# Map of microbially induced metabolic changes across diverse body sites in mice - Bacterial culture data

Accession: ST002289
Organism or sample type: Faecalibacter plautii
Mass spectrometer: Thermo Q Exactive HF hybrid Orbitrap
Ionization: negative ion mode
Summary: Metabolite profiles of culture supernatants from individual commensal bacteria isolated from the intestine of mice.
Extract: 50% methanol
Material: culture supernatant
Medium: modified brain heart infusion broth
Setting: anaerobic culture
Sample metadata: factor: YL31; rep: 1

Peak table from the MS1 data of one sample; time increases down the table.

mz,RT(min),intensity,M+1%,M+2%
353.093,7.77,1.4e4,-,-
491.281,7.77,1.3e4,-,-
243.145,7.79,6.8e4,10,-
363.187,7.79,3.7e4,16,-
309.132,7.79,3.5e4,13,31
358.172,7.79,2.7e4,14,-
332.138,7.79,2.2e4,-,-
523.213,7.79,1.6e4,36,-
345.105,7.79,1.6e4,-,-
123.911,7.79,1.3e4,-,-
363.177,7.80,8.5e4,19,-
358.197,7.80,6.6e4,17,-
409.182,7.80,3.7e4,20,-
408.176,7.80,1.6e4,-,-
378.165,7.80,1.3e4,-,-
146.082,7.80,1.2e4,-,-
376.153,7.80,1.2e4,-,-
511.286,7.80,1.1e4,-,-
327.129,7.80,1.1e4,-,-
489.233,7.81,1.0e5,24,-
258.145,7.81,9.7e4,-,-
615.312,7.81,2.4e4,31,-
304.129,7.81,2.2e4,15,-
319.090,7.81,1.8e4,-,-
511.215,7.81,1.4e4,-,-
326.132,7.81,1.0e4,-,-
278.113,7.82,3.0e4,-,-
286.109,7.82,1.2e4,-,-
113.008,7.84,3.2e4,-,-
366.163,7.84,2.4e4,-,-
173.092,7.84,2.1e4,-,-
357.213,7.84,1.8e4,-,-
495.187,7.85,7.9e4,23,-
299.121,7.85,7.6e4,9,-
287.067,7.85,4.8e4,-,-
563.174,7.85,1.3e4,22,-
384.173,7.85,1.3e4,-,-
123.911,7.85,1.2e4,-,-
455.100,7.86,5.7e4,18,-
383.228,7.86,2.5e4,22,-
314.134,7.86,2.0e4,14,24
179.055,7.86,1.9e4,-,-
358.124,7.86,1.6e4,-,-
389.117,7.86,1.2e4,-,-
342.111,7.86,1.1e4,-,-
161.045,7.87,7.3e4,5,-
302.171,7.87,5.5e4,-,-
113.008,7.87,2.8e4,-,-
260.103,7.87,2.0e4,-,-
363.187,7.87,1.7e4,-,-
540.229,7.87,1.4e4,24,-
523.087,7.87,1.1e4,-,-
224.802,7.89,1.1e5,-,-
331.107,7.89,1.1e5,-,-
279.097,7.89,7.2e4,12,-
159.869,7.89,5.4e4,-,-
249.807,7.89,3.0e4,-,-
121.913,7.90,3.7e4,-,-
226.801,7.90,3.7e4,-,-
226.799,7.90,2.3e4,-,-
228.798,7.90,1.4e4,-,-
336.155,7.90,1.1e4,-,-
281.111,7.91,6.6e4,-,-
415.218,7.91,1.8e4,21,-
98.906,7.91,1.8e4,-,-
123.911,7.91,1.7e4,-,-
317.077,7.91,1.4e4,-,-
349.098,7.91,1.2e4,-,-
249.090,7.93,1.0e5,8,-
643.311,7.93,7.0e4,31,4
316.113,7.93,3.0e4,-,-
323.082,7.93,1.4e4,-,-
439.218,7.93,1.2e4,19,-
665.292,7.93,1.1e4,-,-
486.255,7.93,1.1e4,-,-
292.129,7.94,3.7e4,15,-
324.080,7.94,3.4e4,13,-
356.181,7.94,2.8e4,15,-
358.197,7.94,2.1e4,-,-
136.861,7.94,1.3e4,-,-
327.129,7.94,1.2e4,-,-
512.270,7.95,8.4e4,23,-
408.176,7.95,2.2e4,-,-
644.339,7.95,1.9e4,38,-
273.087,7.95,1.4e4,24,-
348.155,7.95,1.2e4,-,-
134.864,7.96,9.3e4,-,-
302.171,7.96,7.8e4,12,-
338.132,7.96,6.9e4,13,-
136.862,7.96,4.2e4,-,-
319.090,7.96,1.9e4,-,-
326.132,7.96,1.4e4,-,-
134.865,7.98,6.1e4,-,-
206.102,7.98,4.6e4,8,-
260.103,7.98,3.5e4,-,-
576.232,7.98,1.9e4,-,-
146.082,7.98,1.4e4,-,-
715.276,7.98,1.4e4,-,-
696.391,7.98,1.2e4,-,-
242.077,7.99,8.6e4,8,-
626.313,7.99,7.2e4,-,-
687.417,7.99,5.5e4,39,8
314.171,7.99,5.4e4,14,-
116.071,7.99,4.9e4,-,-
378.177,7.99,4.8e4,-,-
544.242,7.99,4.1e4,-,-
468.281,7.99,3.7e4,21,-
212.114,7.99,2.4e4,-,-
285.105,7.99,2.4e4,-,-
408.080,7.99,1.7e4,-,-
303.166,7.99,1.4e4,-,-
602.281,8.00,7.5e4,27,4
129.103,8.00,1.6e4,-,-
313.114,8.00,1.3e4,-,-
314.132,8.01,3.5e4,-,-
672.235,8.01,2.0e4,-,-
322.139,8.01,1.7e4,-,-
230.063,8.03,7.0e4,-,-
254.025,8.03,3.5e4,-,-
284.160,8.03,2.6e4,-,-
386.119,8.03,2.2e4,-,-
202.011,8.03,1.9e4,-,-
515.207,8.03,1.7e4,-,-
225.048,8.03,1.6e4,-,-
352.148,8.03,1.5e4,-,-
413.239,8.03,1.4e4,-,-
142.981,8.03,1.4e4,-,-
229.079,8.04,7.3e4,-,-
156.027,8.04,6.5e4,-,-
230.113,8.04,4.5e4,-,-
343.197,8.04,4.2e4,-,-
290.113,8.04,3.4e4,-,-
72.009,8.04,2.7e4,-,-
61.988,8.04,2.5e4,-,-
158.043,8.04,2.3e4,-,-
528.152,8.04,2.0e4,-,-
84.009,8.04,1.8e4,-,-
357.213,8.04,1.7e4,-,-
342.140,8.04,1.7e4,-,-
233.970,8.04,1.7e4,-,-
199.069,8.04,1.6e4,-,-
119.047,8.04,1.2e4,-,-
341.107,8.05,1.0e5,13,-
327.116,8.05,9.6e4,-,-
223.083,8.05,9.3e4,9,-
377.084,8.05,8.9e4,13,28
431.139,8.05,7.7e4,13,-
344.192,8.05,7.3e4,-,-
630.297,8.05,6.9e4,27,-
397.219,8.05,4.9e4,-,-
271.090,8.05,4.4e4,-,-
545.218,8.05,4.3e4,-,-
315.166,8.05,4.0e4,-,-
390.198,8.05,4.0e4,-,-
193.072,8.05,3.9e4,-,-
400.090,8.05,2.8e4,-,-
290.087,8.05,2.7e4,-,-
523.087,8.05,2.6e4,-,-
471.074,8.05,2.3e4,-,-
281.111,8.05,1.7e4,-,-
349.098,8.05,1.7e4,-,-
248.904,8.05,1.4e4,-,-
172.957,8.05,1.3e4,-,-
463.250,8.05,1.3e4,-,-
363.176,8.05,1.3e4,-,-
522.291,8.05,1.3e4,-,-
404.103,8.05,1.2e4,-,-
344.142,8.05,1.1e4,-,-
119.976,8.05,1.0e4,-,-
306.093,8.06,5.6e4,-,-
559.233,8.06,4.7e4,-,-
718.373,8.06,4.3e4,34,-
344.181,8.06,3.2e4,-,-
265.093,8.06,2.4e4,-,-
484.276,8.06,2.0e4,25,-
292.139,8.06,1.8e4,-,-
286.077,8.06,1.7e4,-,-
356.142,8.06,1.7e4,-,-
393.186,8.06,1.4e4,-,-
476.150,8.06,1.3e4,-,-
469.019,8.06,1.3e4,-,-
401.202,8.06,1.2e4,-,-
292.129,8.07,8.1e4,-,-
278.113,8.07,6.7e4,-,-
472.239,8.07,6.5e4,-,-
227.103,8.07,5.9e4,-,-
548.245,8.07,3.4e4,-,-
358.158,8.07,3.3e4,-,-
245.132,8.07,1.9e4,-,-
208.082,8.07,1.4e4,-,-
303.062,8.09,1.8e4,-,-
262.085,8.09,1.7e4,-,-
672.334,8.09,1.6e4,30,-
526.286,8.09,1.5e4,-,-
350.134,8.09,1.4e4,-,-
250.093,8.10,8.7e4,9,-
267.095,8.10,6.5e4,-,-
439.218,8.10,3.8e4,23,-
360.176,8.10,3.2e4,-,-
253.079,8.10,3.2e4,-,-
